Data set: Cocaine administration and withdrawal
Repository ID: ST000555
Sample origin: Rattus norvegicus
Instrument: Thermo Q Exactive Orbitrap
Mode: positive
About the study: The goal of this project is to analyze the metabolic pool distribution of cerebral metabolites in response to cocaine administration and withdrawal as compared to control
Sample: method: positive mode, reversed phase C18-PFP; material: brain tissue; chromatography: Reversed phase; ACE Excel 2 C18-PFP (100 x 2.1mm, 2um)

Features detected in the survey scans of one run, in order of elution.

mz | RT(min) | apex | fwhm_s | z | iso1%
841.2 | 2.82 | 3.5e4 | 3 | - | -
828.8 | 2.82 | 3.3e4 | 6 | - | -
585.7 | 2.82 | 2.9e4 | 6 | - | -
969.8 | 2.83 | 1.1e5 | 2 | - | -
896.9 | 2.83 | 9.9e4 | 2 | 1 | 35
574.6 | 2.83 | 9.0e4 | 2 | - | -
340.3 | 2.83 | 7.3e4 | 3 | - | -
673.6 | 2.83 | 6.7e4 | 2 | - | -
652.6 | 2.83 | 6.2e4 | 4 | - | -
561.6 | 2.83 | 6.0e4 | 5 | - | -
522.0 | 2.83 | 5.9e4 | 4 | 1 | 48
162.0 | 2.83 | 5.7e4 | 44 | - | -
768.7 | 2.83 | 5.2e4 | 4 | - | -
761.9 | 2.83 | 4.9e4 | 2 | - | -
524.4 | 2.83 | 4.7e4 | 3 | - | -
430.4 | 2.83 | 4.7e4 | 2 | 1 | 24
454.4 | 2.83 | 4.4e4 | 3 | - | -
532.8 | 2.83 | 4.0e4 | 2 | - | -
216.0 | 2.83 | 3.2e4 | 3 | - | -
341.4 | 2.83 | 3.2e4 | 2 | - | -
271.1 | 2.83 | 8.2e4 | 2 | 1 | 27
574.8 | 2.83 | 7.4e4 | 6 | 1 | 29
523.9 | 2.83 | 6.9e4 | 2 | - | -
648.0 | 2.83 | 6.5e4 | 4 | - | -
538.5 | 2.83 | 5.2e4 | 3 | - | -
950.4 | 2.83 | 5.1e4 | 3 | - | -
610.5 | 2.83 | 4.8e4 | 4 | - | -
333.2 | 2.83 | 4.8e4 | 2 | - | -
733.5 | 2.83 | 4.8e4 | 6 | - | -
737.7 | 2.83 | 3.5e4 | 7 | - | -
882.0 | 2.83 | 2.9e4 | 4 | - | -
698.3 | 2.84 | 1.3e5 | 2 | 1 | 35
339.2 | 2.84 | 1.1e5 | 3 | - | -
682.4 | 2.84 | 9.5e4 | 3 | - | -
699.1 | 2.84 | 7.6e4 | 3 | - | -
615.1 | 2.84 | 5.9e4 | 6 | - | -
610.0 | 2.84 | 5.4e4 | 3 | - | -
661.1 | 2.84 | 5.2e4 | 3 | - | -
440.6 | 2.84 | 3.6e4 | 4 | - | -
852.5 | 2.85 | 1.2e5 | 2 | - | -
